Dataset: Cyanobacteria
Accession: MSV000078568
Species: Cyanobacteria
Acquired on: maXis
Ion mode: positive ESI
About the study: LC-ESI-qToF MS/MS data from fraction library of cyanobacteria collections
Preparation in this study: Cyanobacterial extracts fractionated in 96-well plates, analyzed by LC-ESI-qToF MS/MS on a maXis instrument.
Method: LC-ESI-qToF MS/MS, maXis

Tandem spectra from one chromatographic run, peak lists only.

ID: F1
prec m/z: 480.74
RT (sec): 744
MZ: 480.55; i: 100
MZ: 256.26; i: 12
MZ: 228.23; i: 6
MZ: 383.27; i: 5
MZ: 256.30; i: 5
MZ: 412.14; i: 5
MZ: 480.65; i: 5
MZ: 158.96; i: 4
MZ: 291.18; i: 4
MZ: 371.16; i: 4
MZ: 343.14; i: 4
MZ: 478.54; i: 4
MZ: 479.04; i: 4
MZ: 464.51; i: 4
MZ: 345.91; i: 4
MZ: 271.32; i: 4
MZ: 363.93; i: 4
MZ: 226.95; i: 3
$$$$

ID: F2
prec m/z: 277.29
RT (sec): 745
MZ: 277.18; i: 100
MZ: 277.14; i: 17
MZ: 168.10; i: 10
MZ: 136.02; i: 9
MZ: 210.97; i: 8
MZ: 259.11; i: 7
MZ: 61.97; i: 7
MZ: 275.12; i: 5
$$$$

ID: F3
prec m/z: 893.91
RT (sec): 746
MZ: 539.24; i: 100
MZ: 893.56; i: 33
MZ: 540.25; i: 29
MZ: 615.25; i: 7
MZ: 541.25; i: 4
MZ: 362.93; i: 3
MZ: 616.27; i: 3
MZ: 538.23; i: 3
MZ: 583.23; i: 3
MZ: 542.23; i: 2
MZ: 571.28; i: 2
MZ: 555.23; i: 2
MZ: 570.26; i: 2
MZ: 227.95; i: 2
MZ: 216.92; i: 2
MZ: 614.24; i: 1
MZ: 226.95; i: 1
MZ: 158.97; i: 1
MZ: 217.58; i: 1
MZ: 405.55; i: 1
MZ: 502.90; i: 1
MZ: 434.91; i: 1
MZ: 561.52; i: 1
MZ: 825.71; i: 1
MZ: 554.23; i: 1
MZ: 437.17; i: 1
MZ: 473.12; i: 1
MZ: 708.64; i: 1
MZ: 373.26; i: 1
MZ: 386.19; i: 1
MZ: 429.54; i: 1
MZ: 508.82; i: 1
MZ: 584.23; i: 1
MZ: 826.70; i: 1
MZ: 229.21; i: 1
MZ: 451.37; i: 1
$$$$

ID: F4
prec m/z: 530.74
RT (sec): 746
MZ: 530.53; i: 100
MZ: 226.95; i: 23
MZ: 158.96; i: 9
MZ: 215.52; i: 5
MZ: 220.14; i: 5
MZ: 155.31; i: 5
MZ: 488.49; i: 5
MZ: 529.22; i: 5
MZ: 430.91; i: 5
MZ: 406.45; i: 4
MZ: 465.23; i: 4
MZ: 362.82; i: 4
MZ: 421.20; i: 4
MZ: 258.79; i: 4
MZ: 420.89; i: 4
MZ: 329.19; i: 3
MZ: 489.50; i: 3
MZ: 162.93; i: 3
MZ: 362.92; i: 3
MZ: 352.88; i: 3
MZ: 294.93; i: 3
MZ: 528.55; i: 2
$$$$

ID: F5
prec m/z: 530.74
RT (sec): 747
MZ: 530.67; i: 100
MZ: 227.01; i: 18
MZ: 159.00; i: 7
MZ: 528.69; i: 5
MZ: 497.96; i: 5
MZ: 295.02; i: 4
MZ: 496.45; i: 4
MZ: 447.06; i: 4
MZ: 465.21; i: 4
MZ: 483.81; i: 4
MZ: 228.92; i: 4
MZ: 496.71; i: 4
MZ: 461.43; i: 3
MZ: 483.20; i: 3
MZ: 363.02; i: 3
MZ: 268.37; i: 3
MZ: 530.46; i: 3
MZ: 317.29; i: 3
MZ: 228.01; i: 3
MZ: 530.51; i: 3
$$$$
